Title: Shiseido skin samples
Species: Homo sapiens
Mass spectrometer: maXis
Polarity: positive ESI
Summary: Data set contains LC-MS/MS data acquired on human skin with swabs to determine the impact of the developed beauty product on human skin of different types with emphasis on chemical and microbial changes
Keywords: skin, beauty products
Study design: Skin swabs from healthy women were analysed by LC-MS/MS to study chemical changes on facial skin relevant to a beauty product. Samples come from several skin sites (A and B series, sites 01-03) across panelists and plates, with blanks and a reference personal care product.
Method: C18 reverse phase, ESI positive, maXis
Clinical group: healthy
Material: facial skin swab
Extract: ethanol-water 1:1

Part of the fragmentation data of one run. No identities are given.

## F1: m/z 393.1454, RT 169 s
{110.034 ... 5; 189.042 ... 5; 193.068 ... 5; 233.070 ... 4; 244.061 ... 4; 251.084 ... 15; 253.038 ... 5; 277.097 ... 5; 293.179 ... 5; 321.121 ... 5; 341.110 ... 4; 344.156 ... 6; 370.155 ... 100; 370.656 ... 20; 371.156 ... 5; 389.183 ... 6}

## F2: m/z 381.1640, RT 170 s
{89.058 ... 27; 129.050 ... 25; 133.086 ... 37; 153.053 ... 18; 160.055 ... 42; 173.077 ... 100; 182.069 ... 32; 183.075 ... 17; 189.040 ... 27; 197.078 ... 19; 207.055 ... 46; 215.091 ... 18; 217.102 ... 62; 233.069 ... 59; 251.080 ... 57; 261.130 ... 69; 277.097 ... 22; 283.169 ... 14; 303.144 ... 25; 305.157 ... 46; 321.123 ... 18; 347.173 ... 31; 349.184 ... 29; 357.181 ... 22; 359.166 ... 42; 359.661 ... 24; 365.165 ... 33; 365.673 ... 19}

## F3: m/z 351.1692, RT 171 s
{89.064 ... 10; 97.059 ... 12; 109.028 ... 10; 120.077 ... 12; 126.067 ... 10; 129.052 ... 51; 133.083 ... 17; 153.055 ... 18; 153.128 ... 10; 171.064 ... 18; 173.080 ... 69; 193.065 ... 16; 217.107 ... 40; 217.144 ... 10; 241.106 ... 16; 261.133 ... 100; 263.113 ... 10; 263.138 ... 10; 272.877 ... 16; 273.135 ... 15; 303.141 ... 17; 305.160 ... 12; 319.083 ... 14; 330.164 ... 13; 347.168 ... 24; 348.176 ... 12; 349.180 ... 10; 351.169 ... 46}

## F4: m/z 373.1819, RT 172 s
{89.058 ... 35; 109.028 ... 29; 111.041 ... 15; 133.084 ... 33; 137.060 ... 13; 153.054 ... 21; 173.077 ... 57; 175.093 ... 11; 177.109 ... 35; 196.125 ... 16; 197.079 ... 25; 217.104 ... 70; 218.106 ... 13; 229.108 ... 12; 241.109 ... 15; 259.111 ... 20; 261.132 ... 94; 273.132 ... 12; 283.180 ... 11; 285.141 ... 14; 303.139 ... 17; 304.147 ... 13; 305.158 ... 100; 307.164 ... 12; 347.167 ... 16; 349.183 ... 42; 369.150 ... 14; 373.185 ... 22}

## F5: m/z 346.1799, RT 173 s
{89.060 ... 100; 107.068 ... 25; 127.035 ... 34; 131.063 ... 26; 136.063 ... 29; 153.053 ... 61; 169.014 ... 30; 181.052 ... 29; 182.052 ... 25; 184.061 ... 27; 185.078 ... 26; 185.169 ... 41; 195.127 ... 47; 196.102 ... 30; 196.128 ... 26; 197.082 ... 55; 201.108 ... 28; 226.999 ... 29; 239.140 ... 26; 255.076 ... 35; 260.120 ... 33; 265.064 ... 32; 283.171 ... 46; 301.081 ... 25; 303.152 ... 29; 314.100 ... 29; 322.090 ... 34; 327.097 ... 25}

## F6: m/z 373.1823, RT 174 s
{87.044 ... 17; 89.056 ... 27; 129.054 ... 30; 131.065 ... 9; 133.089 ... 9; 134.087 ... 14; 137.058 ... 9; 153.053 ... 47; 173.077 ... 100; 177.114 ... 19; 185.075 ... 9; 195.120 ... 17; 217.105 ... 97; 229.101 ... 7; 235.101 ... 8; 240.153 ... 11; 261.129 ... 50; 263.108 ... 8; 305.157 ... 76; 306.162 ... 9; 320.869 ... 7; 340.063 ... 9; 347.167 ... 31; 349.175 ... 23; 350.192 ... 9; 360.120 ... 8; 371.131 ... 8; 371.163 ... 12}

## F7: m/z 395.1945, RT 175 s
{89.060 ... 51; 109.028 ... 36; 111.044 ... 25; 129.053 ... 41; 133.085 ... 55; 151.093 ... 47; 153.053 ... 70; 173.075 ... 91; 177.115 ... 15; 197.081 ... 33; 217.105 ... 100; 220.080 ... 13; 241.110 ... 18; 242.110 ... 14; 261.129 ... 89; 263.113 ... 13; 285.137 ... 26; 295.148 ... 34; 303.145 ... 24; 305.155 ... 94; 341.155 ... 13; 347.169 ... 38; 349.184 ... 77; 391.195 ... 30; 392.202 ... 17; 393.209 ... 33; 393.297 ... 13; 395.196 ... 23}

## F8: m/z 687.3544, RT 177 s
{257.196 ... 45; 267.155 ... 73; 277.094 ... 48; 334.850 ... 52; 364.060 ... 57; 396.188 ... 89; 400.153 ... 90; 403.177 ... 48; 425.186 ... 83; 425.251 ... 100; 428.205 ... 71; 444.675 ... 80; 449.489 ... 75; 451.095 ... 48; 482.000 ... 81; 496.316 ... 78; 513.086 ... 70; 536.534 ... 65; 543.736 ... 77; 558.440 ... 62; 576.296 ... 50; 623.219 ... 62; 635.226 ... 46; 638.148 ... 44; 665.821 ... 52; 669.680 ... 57; 684.754 ... 55; 685.312 ... 60}

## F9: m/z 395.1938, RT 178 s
{89.056 ... 16; 90.070 ... 9; 109.028 ... 25; 125.057 ... 16; 133.085 ... 20; 153.055 ... 34; 173.077 ... 88; 174.083 ... 13; 177.112 ... 19; 195.124 ... 23; 214.099 ... 10; 215.087 ... 20; 217.105 ... 100; 218.108 ... 11; 239.150 ... 21; 261.131 ... 76; 273.138 ... 9; 305.155 ... 38; 306.160 ... 12; 307.198 ... 9; 329.154 ... 14; 341.153 ... 12; 347.170 ... 26; 349.180 ... 31; 350.186 ... 15; 379.192 ... 9; 391.195 ... 76; 393.209 ... 25}

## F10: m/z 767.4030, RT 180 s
{109.027 ... 20; 133.084 ... 18; 153.054 ... 14; 171.066 ... 9; 241.106 ... 27; 242.105 ... 13; 285.131 ... 56; 329.160 ... 25; 347.171 ... 22; 348.178 ... 11; 373.186 ... 20; 391.199 ... 16; 392.192 ... 12; 393.204 ... 11; 435.221 ... 71; 436.222 ... 26; 479.248 ... 95; 480.251 ... 45; 523.269 ... 100; 524.277 ... 26; 525.291 ... 14; 537.310 ... 10; 567.302 ... 92; 568.317 ... 11; 584.995 ... 10; 672.722 ... 11; 735.404 ... 38; 763.369 ... 10}

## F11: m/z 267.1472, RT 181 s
{107.087 ... 76; 166.859 ... 15; 172.112 ... 48; 203.106 ... 56; 203.991 ... 66; 214.080 ... 100; 223.127 ... 49; 224.999 ... 80; 226.024 ... 72; 249.115 ... 45; 250.915 ... 30; 265.247 ... 42}

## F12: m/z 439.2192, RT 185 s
{89.060 ... 26; 129.052 ... 14; 133.085 ... 40; 151.094 ... 20; 153.054 ... 54; 173.077 ... 45; 177.113 ... 14; 195.121 ... 23; 196.124 ... 14; 215.085 ... 12; 217.102 ... 100; 218.107 ... 15; 229.107 ... 11; 239.151 ... 23; 241.141 ... 16; 261.128 ... 92; 273.135 ... 12; 283.173 ... 34; 285.134 ... 21; 303.136 ... 14; 305.158 ... 67; 347.172 ... 27; 349.182 ... 70; 391.194 ... 57; 393.208 ... 39; 435.222 ... 44; 437.232 ... 12; 439.219 ... 14}

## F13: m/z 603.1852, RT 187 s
{97.027 ... 89; 117.089 ... 62; 145.083 ... 68; 147.059 ... 57; 154.055 ... 57; 189.044 ... 61; 241.107 ... 75; 254.985 ... 79; 272.090 ... 91; 281.222 ... 64; 285.138 ... 55; 306.134 ... 66; 394.056 ... 68; 415.162 ... 58; 436.263 ... 100; 441.155 ... 62; 441.199 ... 51; 441.486 ... 89; 453.230 ... 61; 454.809 ... 52; 511.962 ... 82; 536.805 ... 77; 581.061 ... 61; 583.880 ... 51; 584.139 ... 68; 586.355 ... 92; 586.971 ... 54; 598.342 ... 87}

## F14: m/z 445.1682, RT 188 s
{109.027 ... 39; 111.049 ... 47; 133.084 ... 45; 160.055 ... 51; 173.076 ... 100; 177.110 ... 61; 189.040 ... 37; 207.056 ... 53; 217.105 ... 71; 261.132 ... 51; 262.136 ... 47; 267.120 ... 38; 277.092 ... 72; 283.164 ... 37; 303.142 ... 44; 305.158 ... 99; 313.136 ... 38; 317.836 ... 36; 321.120 ... 89; 340.864 ... 55; 361.181 ... 40; 393.213 ... 61; 397.007 ... 44; 418.851 ... 36; 423.219 ... 44; 423.742 ... 40; 425.193 ... 52; 443.235 ... 36}

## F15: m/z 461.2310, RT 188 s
{77.079 ... 15; 109.028 ... 23; 133.085 ... 30; 151.093 ... 29; 153.053 ... 29; 171.068 ... 19; 173.078 ... 25; 175.094 ... 18; 177.108 ... 15; 195.123 ... 22; 199.138 ... 14; 217.103 ... 94; 239.155 ... 26; 259.125 ... 15; 261.133 ... 100; 283.178 ... 20; 283.248 ... 18; 285.135 ... 31; 305.158 ... 77; 327.206 ... 15; 329.163 ... 19; 349.186 ... 79; 350.188 ... 35; 391.196 ... 37; 393.212 ... 54; 405.212 ... 15; 418.204 ... 21; 435.223 ... 31}

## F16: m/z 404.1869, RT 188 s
{89.055 ... 52; 131.045 ... 82; 153.082 ... 65; 174.029 ... 89; 179.071 ... 54; 189.126 ... 57; 193.137 ... 61; 194.090 ... 87; 213.077 ... 100; 217.099 ... 79; 284.908 ... 54; 290.121 ... 77; 291.161 ... 72; 295.049 ... 49; 303.188 ... 57; 318.048 ... 75; 336.387 ... 69; 338.102 ... 64; 345.244 ... 64; 346.205 ... 56; 350.858 ... 58; 356.155 ... 72; 367.213 ... 51; 370.851 ... 53; 381.039 ... 78; 396.069 ... 72; 401.698 ... 52; 402.193 ... 64}

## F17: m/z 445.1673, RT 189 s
{143.106 ... 18; 176.093 ... 12; 200.107 ... 11; 207.061 ... 8; 220.000 ... 8; 266.951 ... 14; 305.152 ... 11; 313.140 ... 8; 329.810 ... 14; 347.070 ... 8; 349.188 ... 20; 349.855 ... 11; 358.401 ... 13; 359.182 ... 11; 365.862 ... 10; 371.231 ... 14; 379.411 ... 13; 381.203 ... 20; 385.125 ... 14; 386.242 ... 10; 391.200 ... 9; 393.205 ... 12; 394.888 ... 10; 400.672 ... 9; 433.102 ... 14; 442.290 ... 8; 442.771 ... 14; 443.234 ... 100}

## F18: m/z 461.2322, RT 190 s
{89.059 ... 39; 109.026 ... 34; 133.087 ... 77; 151.097 ... 26; 153.056 ... 66; 177.109 ... 16; 180.077 ... 17; 215.092 ... 17; 217.103 ... 52; 218.112 ... 33; 261.128 ... 62; 285.130 ... 24; 305.159 ... 100; 306.173 ... 19; 327.193 ... 26; 340.881 ... 17; 349.181 ... 53; 350.191 ... 30; 361.182 ... 39; 391.199 ... 31; 393.211 ... 72; 394.198 ... 17; 397.972 ... 20; 415.149 ... 17; 435.218 ... 23; 437.239 ... 21; 438.241 ... 23; 451.212 ... 18}

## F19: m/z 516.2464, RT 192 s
{89.058 ... 20; 153.060 ... 38; 173.073 ... 23; 213.076 ... 21; 217.105 ... 17; 237.060 ... 18; 261.135 ... 47; 272.886 ... 19; 305.154 ... 18; 330.165 ... 17; 335.376 ... 18; 349.179 ... 31; 350.182 ... 24; 373.178 ... 20; 383.196 ... 22; 383.687 ... 20; 385.811 ... 19; 395.182 ... 18; 415.214 ... 18; 418.888 ... 17; 427.722 ... 21; 479.235 ... 23; 498.808 ... 21; 499.242 ... 17; 507.499 ... 36; 513.260 ... 100; 513.758 ... 50; 514.261 ... 51}

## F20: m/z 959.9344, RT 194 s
{123.044 ... 79; 153.052 ... 75; 281.082 ... 100; 311.154 ... 69; 422.119 ... 64; 462.213 ... 50; 479.173 ... 78; 501.013 ... 61; 539.201 ... 42; 545.334 ... 48; 565.973 ... 51; 569.294 ... 85; 591.175 ... 68; 592.953 ... 55; 617.757 ... 94; 631.425 ... 66; 657.992 ... 62; 665.805 ... 50; 677.974 ... 25; 713.684 ... 53; 794.677 ... 62; 834.993 ... 83; 859.735 ... 30; 896.328 ... 68; 900.595 ... 63; 912.500 ... 41; 916.915 ... 44; 957.993 ... 24}

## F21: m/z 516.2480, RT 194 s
{89.049 ... 14; 109.029 ... 19; 133.084 ... 20; 153.055 ... 17; 198.083 ... 13; 217.110 ... 16; 233.068 ... 12; 241.104 ... 22; 261.131 ... 62; 283.171 ... 18; 305.159 ... 19; 307.165 ... 14; 332.966 ... 12; 349.188 ... 44; 365.908 ... 13; 374.193 ... 13; 393.205 ... 12; 394.417 ... 13; 435.221 ... 28; 438.230 ... 13; 453.206 ... 18; 458.174 ... 12; 489.279 ... 13; 490.702 ... 13; 507.493 ... 23; 513.254 ... 100; 513.754 ... 41; 514.258 ... 13}

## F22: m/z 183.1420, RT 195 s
{83.048 ... 4; 100.075 ... 17; 113.964 ... 4; 131.972 ... 5; 133.974 ... 7; 141.955 ... 6; 156.138 ... 100; 156.181 ... 4; 157.138 ... 14; 159.965 ... 10}

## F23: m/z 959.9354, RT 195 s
{234.051 ... 86; 296.064 ... 56; 355.050 ... 50; 383.114 ... 64; 407.304 ... 19; 461.115 ... 18; 509.097 ... 57; 544.205 ... 46; 572.031 ... 77; 572.780 ... 33; 579.925 ... 65; 590.068 ... 35; 626.221 ... 62; 643.277 ... 32; 643.794 ... 62; 663.172 ... 86; 683.329 ... 70; 687.148 ... 33; 689.738 ... 48; 788.672 ... 55; 843.749 ... 78; 844.635 ... 53; 855.187 ... 55; 904.360 ... 44; 905.319 ... 73; 910.696 ... 36; 944.525 ... 17; 958.151 ... 100}

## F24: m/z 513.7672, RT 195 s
{89.060 ... 50; 102.090 ... 69; 153.055 ... 37; 173.076 ... 48; 178.116 ... 61; 205.951 ... 39; 239.147 ... 45; 240.147 ... 47; 241.105 ... 75; 251.119 ... 40; 283.174 ... 51; 295.935 ... 43; 300.197 ... 41; 307.154 ... 41; 349.183 ... 100; 350.224 ... 37; 373.182 ... 66; 393.206 ... 97; 416.849 ... 46; 437.232 ... 57; 458.332 ... 37; 462.813 ... 53; 481.285 ... 41; 497.239 ... 59; 501.524 ... 43; 501.697 ... 58; 511.004 ... 39; 511.249 ... 39}

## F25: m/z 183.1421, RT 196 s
{100.071 ... 9; 141.958 ... 5; 144.004 ... 6; 155.104 ... 5; 156.138 ... 100; 157.138 ... 9; 159.036 ... 8; 159.967 ... 15; 160.060 ... 6; 177.978 ... 13}

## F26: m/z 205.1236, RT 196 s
{123.115 ... 16; 141.057 ... 23; 176.095 ... 14; 178.120 ... 100; 181.035 ... 13; 194.090 ... 17; 196.040 ... 25; 196.130 ... 21; 203.060 ... 10; 203.094 ... 6}

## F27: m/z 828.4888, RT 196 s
{130.085 ... 15; 133.084 ... 62; 177.113 ... 40; 178.116 ... 20; 205.115 ... 14; 249.147 ... 16; 284.186 ... 14; 371.228 ... 18; 374.902 ... 24; 378.041 ... 17; 397.242 ... 14; 447.283 ... 18; 477.657 ... 22; 485.284 ... 15; 524.545 ... 35; 531.917 ... 17; 548.938 ... 19; 549.223 ... 17; 566.023 ... 30; 610.585 ... 16; 635.503 ... 15; 733.355 ... 18; 743.807 ... 14; 751.581 ... 17; 811.494 ... 100; 812.501 ... 21; 813.496 ... 31; 825.961 ... 28}

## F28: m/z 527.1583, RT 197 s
{181.049 ... 100; 182.051 ... 4; 185.079 ... 17; 199.059 ... 7; 325.101 ... 6; 343.100 ... 18}

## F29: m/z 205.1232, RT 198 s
{116.004 ... 91; 177.035 ... 62; 181.038 ... 67; 186.060 ... 100}

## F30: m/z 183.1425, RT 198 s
{100.074 ... 24; 119.002 ... 18; 131.977 ... 21; 132.963 ... 12; 146.020 ... 13; 149.011 ... 11; 156.135 ... 100; 159.967 ... 49; 161.102 ... 17; 172.969 ... 20}

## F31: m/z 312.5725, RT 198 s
{105.067 ... 18; 125.059 ... 18; 178.948 ... 11; 178.995 ... 10; 181.049 ... 100; 182.049 ... 14; 187.077 ... 13; 193.060 ... 18; 198.054 ... 5; 204.080 ... 22; 210.989 ... 10; 211.097 ... 4; 215.026 ... 16; 216.933 ... 19; 221.871 ... 11; 249.040 ... 17; 275.198 ... 11; 277.904 ... 12; 277.952 ... 5; 281.261 ... 8; 283.033 ... 12; 286.073 ... 11; 287.098 ... 25; 292.075 ... 27; 298.035 ... 21; 301.074 ... 74; 302.022 ... 12; 310.081 ... 16}

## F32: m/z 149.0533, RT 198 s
{105.037 ... 100; 139.045 ... 93}

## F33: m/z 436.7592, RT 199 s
{89.059 ... 67; 102.068 ... 5; 133.085 ... 100; 134.089 ... 6; 144.078 ... 8; 155.097 ... 7; 166.092 ... 4; 177.112 ... 67; 178.117 ... 5; 188.104 ... 11; 199.122 ... 9; 221.137 ... 24; 239.145 ... 5; 243.154 ... 7; 265.160 ... 5; 283.172 ... 10; 309.188 ... 6; 327.204 ... 6; 428.260 ... 8; 428.763 ... 10}

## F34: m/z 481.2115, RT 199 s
{89.057 ... 8; 101.001 ... 4; 151.038 ... 7; 161.062 ... 5; 207.057 ... 10; 208.057 ... 5; 218.095 ... 6; 233.069 ... 40; 251.080 ... 28; 277.094 ... 16; 279.105 ... 6; 322.129 ... 5; 392.191 ... 6; 405.186 ... 7; 414.198 ... 13; 436.214 ... 7; 446.869 ... 6; 447.231 ... 24; 448.235 ... 9; 448.955 ... 5; 450.244 ... 13; 450.739 ... 9; 457.681 ... 5; 458.224 ... 100; 458.722 ... 25; 459.227 ... 11; 460.206 ... 5; 474.430 ... 5}

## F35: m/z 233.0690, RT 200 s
{105.029 ... 71; 118.085 ... 51; 152.922 ... 14; 162.101 ... 72; 204.959 ... 62; 209.955 ... 100; 216.939 ... 55; 222.270 ... 42; 231.106 ... 34}

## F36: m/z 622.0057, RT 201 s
{129.105 ... 38; 133.085 ... 100; 155.068 ... 37; 178.116 ... 43; 213.921 ... 41; 244.930 ... 45; 245.937 ... 61; 252.937 ... 35; 256.053 ... 48; 265.139 ... 46; 288.939 ... 51; 290.922 ... 51; 313.939 ... 36; 321.872 ... 38; 345.858 ... 50; 350.891 ... 50; 352.945 ... 38; 353.948 ... 40; 354.963 ... 36; 422.189 ... 43; 432.860 ... 40; 475.992 ... 54; 476.986 ... 44; 478.990 ... 35; 482.868 ... 38; 540.004 ... 44; 602.018 ... 39; 608.589 ... 38}

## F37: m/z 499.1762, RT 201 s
{151.036 ... 14; 153.073 ... 5; 174.072 ... 15; 207.050 ... 9; 219.079 ... 5; 233.066 ... 16; 240.108 ... 19; 251.076 ... 7; 262.128 ... 6; 277.093 ... 25; 295.107 ... 7; 296.092 ... 5; 306.144 ... 7; 321.123 ... 8; 328.176 ... 12; 329.679 ... 8; 341.922 ... 6; 414.204 ... 6; 433.134 ... 8; 436.215 ... 6; 447.234 ... 9; 458.721 ... 7; 461.849 ... 5; 469.249 ... 100; 469.751 ... 50; 470.372 ... 5; 480.231 ... 10; 497.228 ... 5}

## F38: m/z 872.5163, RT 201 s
{151.039 ... 84; 175.106 ... 42; 245.121 ... 53; 347.929 ... 56; 351.192 ... 47; 359.223 ... 50; 390.065 ... 42; 417.143 ... 44; 438.306 ... 69; 441.317 ... 53; 456.850 ... 54; 460.433 ... 67; 617.294 ... 56; 623.139 ... 43; 623.323 ... 46; 638.180 ... 68; 643.231 ... 50; 666.920 ... 58; 702.774 ... 41; 719.926 ... 76; 727.279 ... 84; 730.672 ... 47; 747.462 ... 49; 762.561 ... 100; 788.385 ... 54; 790.090 ... 64; 793.012 ... 48; 848.262 ... 46}

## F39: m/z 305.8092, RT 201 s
{178.954 ... 24; 196.987 ... 52; 215.895 ... 67; 218.074 ... 41; 226.986 ... 26; 229.088 ... 49; 240.972 ... 100; 241.998 ... 50; 243.946 ... 87; 249.049 ... 57; 251.912 ... 73; 257.973 ... 65; 258.991 ... 92; 259.020 ... 42; 261.895 ... 37; 262.029 ... 65; 263.017 ... 77; 264.007 ... 40; 281.996 ... 74; 283.095 ... 67; 284.086 ... 68; 286.044 ... 53; 289.936 ... 52; 290.003 ... 45; 303.958 ... 14}

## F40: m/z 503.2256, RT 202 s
{108.096 ... 17; 111.042 ... 22; 145.020 ... 12; 175.075 ... 12; 177.111 ... 26; 189.040 ... 27; 233.074 ... 28; 234.142 ... 12; 253.978 ... 20; 303.114 ... 15; 323.089 ... 11; 333.076 ... 15; 343.104 ... 11; 370.175 ... 11; 373.707 ... 13; 393.200 ... 14; 414.201 ... 11; 425.925 ... 12; 436.214 ... 20; 458.234 ... 46; 469.252 ... 39; 469.745 ... 14; 470.257 ... 14; 480.238 ... 100; 480.690 ... 13; 480.743 ... 26; 481.234 ... 15; 501.172 ... 21}

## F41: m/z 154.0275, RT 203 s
{97.992 ... 15; 108.007 ... 9; 131.972 ... 8; 136.099 ... 10; 151.040 ... 100; 152.042 ... 10}

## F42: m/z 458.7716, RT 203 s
{89.059 ... 44; 115.075 ... 7; 131.071 ... 7; 133.084 ... 100; 133.136 ... 7; 144.077 ... 8; 147.066 ... 7; 171.066 ... 7; 177.110 ... 23; 178.112 ... 7; 191.089 ... 6; 201.109 ... 6; 221.140 ... 12; 226.013 ... 6; 239.142 ... 10; 242.910 ... 9; 247.160 ... 6; 266.954 ... 6; 276.167 ... 6; 283.174 ... 22; 292.104 ... 7; 327.203 ... 8; 334.091 ... 7; 339.018 ... 6; 350.857 ... 7; 353.213 ... 6; 444.242 ... 6; 450.275 ... 20}

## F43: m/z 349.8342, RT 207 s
{89.061 ... 22; 126.046 ... 22; 133.082 ... 40; 143.064 ... 17; 152.057 ... 19; 170.088 ... 18; 174.068 ... 29; 189.043 ... 38; 196.085 ... 23; 207.053 ... 17; 218.099 ... 64; 233.068 ... 100; 240.107 ... 75; 249.067 ... 18; 251.080 ... 50; 262.124 ... 42; 271.127 ... 33; 277.099 ... 73; 284.138 ... 23; 303.114 ... 24; 321.120 ... 25}

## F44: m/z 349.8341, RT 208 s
{87.042 ... 36; 89.057 ... 47; 89.070 ... 27; 117.090 ... 26; 133.086 ... 100; 177.112 ... 74; 177.141 ... 34; 190.092 ... 39; 196.082 ... 26; 218.101 ... 71; 219.104 ... 38; 225.058 ... 27; 233.069 ... 54; 245.161 ... 28; 251.075 ... 51; 262.134 ... 48; 265.172 ... 32; 283.154 ... 56; 304.972 ... 34; 308.912 ... 49; 309.193 ... 54; 317.163 ... 49; 321.127 ... 32; 324.960 ... 38; 328.162 ... 39; 332.399 ... 28; 345.236 ... 27; 347.205 ... 27}

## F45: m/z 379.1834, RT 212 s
{89.061 ... 45; 102.066 ... 15; 133.087 ... 100; 166.090 ... 26; 174.073 ... 19; 177.114 ... 19; 183.072 ... 16; 188.104 ... 16; 189.050 ... 17; 196.084 ... 45; 218.097 ... 21; 227.106 ... 15; 233.066 ... 44; 251.080 ... 39; 261.136 ... 15; 262.123 ... 19; 277.095 ... 30; 283.171 ... 15; 285.048 ... 14; 321.125 ... 24; 331.172 ... 14; 350.179 ... 15; 357.104 ... 21; 357.863 ... 15; 359.268 ... 16; 366.118 ... 26; 372.203 ... 15; 377.185 ... 15}

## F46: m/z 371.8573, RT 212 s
{89.059 ... 75; 113.060 ... 41; 133.086 ... 75; 136.068 ... 31; 142.088 ... 37; 152.059 ... 53; 177.050 ... 46; 177.110 ... 100; 178.117 ... 24; 189.037 ... 25; 205.086 ... 37; 206.071 ... 34; 227.138 ... 46; 239.152 ... 24; 251.074 ... 24; 255.053 ... 30; 261.128 ... 24; 264.969 ... 41; 271.155 ... 26; 283.183 ... 30; 304.116 ... 28; 312.040 ... 37; 329.201 ... 39; 330.891 ... 24; 332.350 ... 42; 361.900 ... 24; 368.043 ... 24; 370.225 ... 38}

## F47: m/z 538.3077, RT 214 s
{89.058 ... 100; 133.080 ... 49; 135.115 ... 29; 167.066 ... 32; 177.110 ... 31; 195.119 ... 35; 207.054 ... 29; 235.119 ... 29; 257.167 ... 29; 277.098 ... 39; 372.932 ... 30; 386.467 ... 36; 392.919 ... 38; 394.217 ... 29; 406.478 ... 52; 407.138 ... 32; 426.191 ... 29; 426.314 ... 35; 428.848 ... 29; 430.863 ... 30; 459.276 ... 31; 504.808 ... 31; 509.206 ... 30; 518.267 ... 42; 523.264 ... 45; 523.595 ... 95; 528.965 ... 43; 536.308 ... 40}

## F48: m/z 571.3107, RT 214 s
{87.042 ... 7; 89.059 ... 45; 107.072 ... 8; 117.094 ... 9; 131.066 ... 5; 133.085 ... 100; 134.089 ... 6; 147.110 ... 4; 175.096 ... 11; 177.112 ... 47; 177.141 ... 5; 188.105 ... 6; 221.141 ... 8; 232.128 ... 12; 239.146 ... 8; 248.155 ... 4; 265.167 ... 4; 283.175 ... 12; 328.204 ... 4; 353.217 ... 4; 527.811 ... 5; 560.342 ... 7; 568.851 ... 4; 569.542 ... 4}

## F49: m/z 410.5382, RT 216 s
{89.059 ... 67; 102.068 ... 9; 115.075 ... 9; 124.081 ... 9; 133.085 ... 100; 138.035 ... 6; 164.116 ... 7; 166.093 ... 7; 177.111 ... 49; 178.113 ... 9; 188.099 ... 9; 199.121 ... 11; 206.779 ... 6; 207.051 ... 6; 221.137 ... 18; 233.068 ... 7; 243.149 ... 6; 251.076 ... 6; 277.095 ... 7; 283.173 ... 29; 287.151 ... 6; 309.183 ... 8; 327.200 ... 16; 331.177 ... 11; 353.221 ... 10; 375.209 ... 6; 408.882 ... 45}

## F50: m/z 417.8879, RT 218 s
{89.058 ... 80; 90.063 ... 14; 133.085 ... 88; 134.095 ... 14; 167.068 ... 15; 177.111 ... 100; 178.110 ... 15; 188.103 ... 19; 190.068 ... 12; 195.087 ... 13; 196.087 ... 18; 205.083 ... 37; 210.118 ... 15; 217.086 ... 15; 221.138 ... 13; 233.073 ... 15; 235.093 ... 15; 247.094 ... 30; 277.088 ... 12; 283.168 ... 16; 315.087 ... 13; 327.205 ... 13; 330.107 ... 71; 383.148 ... 42; 384.148 ... 23; 401.160 ... 77; 402.159 ... 13; 403.199 ... 12}

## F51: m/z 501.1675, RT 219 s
{83.020 ... 6; 87.041 ... 5; 193.071 ... 5; 441.152 ... 100; 442.152 ... 39; 443.160 ... 6}
